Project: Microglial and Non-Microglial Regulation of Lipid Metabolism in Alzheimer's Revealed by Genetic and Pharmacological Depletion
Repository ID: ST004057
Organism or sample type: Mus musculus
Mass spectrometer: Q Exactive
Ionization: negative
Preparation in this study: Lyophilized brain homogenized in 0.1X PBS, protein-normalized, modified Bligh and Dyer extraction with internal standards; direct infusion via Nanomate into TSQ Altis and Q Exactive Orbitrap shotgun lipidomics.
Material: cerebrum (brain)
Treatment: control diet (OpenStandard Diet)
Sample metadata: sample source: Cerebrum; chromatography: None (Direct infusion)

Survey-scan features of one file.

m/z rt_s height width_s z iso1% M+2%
886.604 169 6.1e4 15 - - -
834.581 169 5.5e4 30 - - -
710.372 169 4.0e4 30 - - -
943.538 169 3.7e4 32 - - -
603.249 169 3.4e4 36 - - -
720.516 169 3.2e4 7 - - -
861.592 169 3.1e4 18 - - -
689.393 169 3.0e4 12 - - -
942.805 169 3.0e4 9 - - -
737.994 170 1.1e5 15 - - -
751.504 170 4.8e4 10 - - -
976.927 170 4.3e4 29 - - -
659.945 170 4.3e4 3 - - -
742.938 170 3.0e4 13 - - -
670.957 170 2.9e4 16 - - -
772.483 172 6.7e4 12 - - -
578.273 172 2.9e5 32 1 32 -
973.781 172 2.4e5 26 1 56 33
773.993 172 5.5e4 17 2 73 -
728.009 172 5.4e4 12 - - -
609.287 172 4.3e4 13 - - -
834.485 172 4.3e4 34 - - -
734.970 172 4.2e4 15 - - -
711.365 172 3.9e4 25 - - -
722.512 172 3.7e4 5 - - -
710.467 172 3.2e4 12 - - -
581.273 172 3.1e4 12 - - -
623.295 172 3.1e4 25 - - -
703.192 172 2.9e4 16 - - -
624.278 172 2.9e4 18 - - -
926.930 173 1.5e5 30 - - -
812.539 173 5.2e4 3 - - -
784.985 173 4.3e4 9 - - -
802.557 173 4.2e4 28 - - -
821.543 173 4.0e4 15 - - -
598.359 173 3.9e4 29 - - -
863.607 173 3.7e4 9 - - -
685.515 173 2.9e4 17 1 59 -
878.600 173 1.5e5 12 - - -
910.550 173 5.7e4 26 - - -
741.381 173 5.0e4 17 - - -
659.548 173 4.3e4 15 1 46 -
759.463 173 4.2e4 26 - - -
678.401 173 3.6e4 16 - - -
610.280 173 3.6e4 12 - - -
795.548 173 3.1e4 15 - - -
746.485 173 3.0e4 12 - - -
758.531 173 2.9e4 28 - - -
739.379 174 4.5e4 12 - - -
764.522 174 3.7e4 28 - - -
739.001 177 9.7e4 3 - - -
812.540 177 5.1e4 10 - - -
728.511 177 3.2e4 3 - - -
692.941 177 3.1e4 12 - - -
739.169 177 2.9e4 4 - - -
852.572 177 3.7e4 16 - - -
679.358 181 4.8e4 37 - - -
834.567 181 2.9e4 6 - - -
678.402 184 2.9e4 9 - - -
749.477 188 6.1e4 15 - - -
871.947 189 2.9e4 15 - - -
812.541 190 6.6e4 8 - - -
795.442 190 5.1e4 3 - - -
678.402 190 3.5e4 12 - - -
740.008 190 3.2e4 4 - - -
834.565 190 3.0e4 7 - - -
957.786 190 2.9e4 4 - - -
686.474 191 6.0e5 4 1 41 -
790.535 191 3.8e5 2 1 58 15
766.536 191 3.1e5 4 1 47 8
774.542 191 2.7e5 2 1 43 10
746.510 191 1.6e5 3 - - -
762.506 191 1.3e5 4 1 61 -
750.542 191 1.3e5 2 1 44 -
906.632 191 1.3e5 2 1 42 11
904.615 191 1.3e5 2 - - -
726.542 191 1.1e5 4 1 61 -
728.557 191 7.5e4 2 1 62 -
772.526 191 7.5e4 3 - - -
700.525 191 5.9e4 2 - - -
794.567 191 5.4e4 2 1 29 -
744.553 191 5.3e4 2 1 47 -
742.536 191 5.0e4 4 - - -
892.615 191 4.9e4 4 - - -
749.530 191 4.6e4 3 - - -
861.592 191 3.9e4 4 - - -
778.573 191 3.6e4 3 1 61 -
754.573 191 2.9e4 6 1 52 -
812.541 196 5.2e4 9 - - -
688.480 196 4.8e4 10 - - -
776.507 196 3.0e4 5 - - -
674.395 196 5.3e4 3 - - -
729.454 196 2.9e4 3 - - -
780.527 198 2.9e4 6 - - -
812.540 202 6.0e4 10 - - -
734.970 202 4.8e4 2 - - -
834.567 202 3.2e4 6 - - -
678.463 204 2.9e4 9 - - -
619.414 208 6.6e5 34 2 77 -
860.939 208 1.7e5 35 - - -
749.993 208 1.6e5 30 2 77 -
737.993 208 1.4e5 28 - - -
748.985 208 1.1e5 29 - - -
735.476 208 1.1e5 27 2 99 -
702.513 208 9.6e4 10 1 27 -
760.484 208 9.4e4 25 - - -
773.491 208 7.8e4 25 1 56 -
727.001 208 6.7e4 36 2 125 -
723.978 208 6.6e4 25 - - -
660.952 208 6.5e4 27 - - -
794.947 208 6.1e4 29 - - -
725.993 208 6.0e4 15 - - -
833.551 208 5.7e4 7 - - -
751.503 208 5.2e4 27 - - -
804.952 208 4.5e4 35 - - -
694.954 208 4.5e4 27 - - -
712.484 208 4.3e4 29 - - -
609.948 208 4.2e4 11 - - -
786.563 208 4.1e4 10 - - -
771.978 208 4.0e4 6 - - -
665.271 208 3.8e4 22 - - -
780.527 208 3.7e4 2 - - -
785.489 208 3.7e4 14 2 75 -
728.510 208 3.0e4 7 - - -
820.947 208 3.0e4 4 - - -
713.993 208 4.3e4 12 2 63 -
759.476 208 4.1e4 8 - - -
710.970 208 3.6e4 5 - - -
722.450 212 3.4e4 3 - - -
678.463 212 2.9e4 3 - - -
974.784 212 1.3e5 3 - - -
812.540 212 6.5e4 4 - - -
941.802 212 5.2e4 2 1 52 -
976.781 212 4.8e4 3 - - -
602.426 212 3.9e4 3 - - -
758.531 212 3.8e4 21 - - -
774.526 212 3.0e4 25 - - -
957.786 212 2.9e4 19 - - -
567.272 215 3.5e4 9 - - -
659.548 215 3.4e4 12 - - -
812.541 217 5.4e4 4 - - -
747.978 217 9.2e4 25 - - -
676.947 217 4.3e4 11 - - -
934.939 217 3.7e4 21 - - -
722.970 217 3.4e4 9 - - -
827.941 217 3.0e4 6 - - -
787.394 217 2.9e4 26 - - -
749.477 218 5.3e4 8 - - -
986.931 218 3.0e4 8 - - -
858.468 218 5.6e4 29 - - -
826.938 219 1.4e5 37 - - -
739.001 219 1.3e5 22 - - -
736.985 219 1.1e5 31 - - -
806.545 219 7.2e4 20 - - -
812.541 219 7.0e4 5 1 76 -
788.972 219 6.6e4 42 - - -
772.526 219 6.0e4 17 - - -
828.458 219 4.8e4 20 - - -
722.512 219 4.5e4 5 - - -
727.545 219 4.1e4 8 - - -
738.958 219 4.0e4 5 - - -
764.521 219 4.0e4 7 - - -
678.463 219 3.9e4 7 - - -
659.945 219 3.8e4 21 - - -
609.287 219 3.7e4 7 - - -
704.958 219 3.4e4 12 - - -
834.565 219 3.4e4 10 - - -
749.530 219 3.2e4 9 - - -
781.531 219 3.2e4 15 - - -
917.486 219 3.2e4 19 - - -
739.169 219 3.1e4 23 - - -
719.466 219 3.0e4 30 - - -
553.255 219 2.9e4 15 - - -
771.476 221 3.9e4 9 - - -
892.615 221 3.3e4 22 - - -
739.504 223 6.9e4 29 1 24 -
699.494 223 6.0e4 25 - - -
713.492 223 5.1e4 17 1 60 -
780.528 223 3.7e4 4 - - -
728.511 223 3.5e4 13 - - -
746.468 223 3.5e4 16 - - -
678.463 223 3.4e4 5 - - -
812.578 223 3.0e4 5 - - -
804.515 223 7.4e4 20 - - -
887.476 223 6.8e4 20 - - -
905.619 223 6.0e4 17 - - -
910.550 223 5.6e4 20 - - -
861.547 223 4.2e4 21 - - -
604.313 223 4.1e4 8 - - -
821.543 223 4.0e4 14 - - -
841.499 223 3.5e4 6 - - -
876.621 223 3.2e4 13 - - -
889.624 224 3.9e5 19 - - -
812.540 224 7.1e4 4 - - -
874.605 224 3.6e4 15 1 54 -
817.577 225 7.6e4 24 - - -
748.483 225 7.7e4 7 - - -
834.568 225 4.4e4 7 - - -
857.465 226 1.3e5 28 - - -
721.334 226 5.2e4 10 - - -
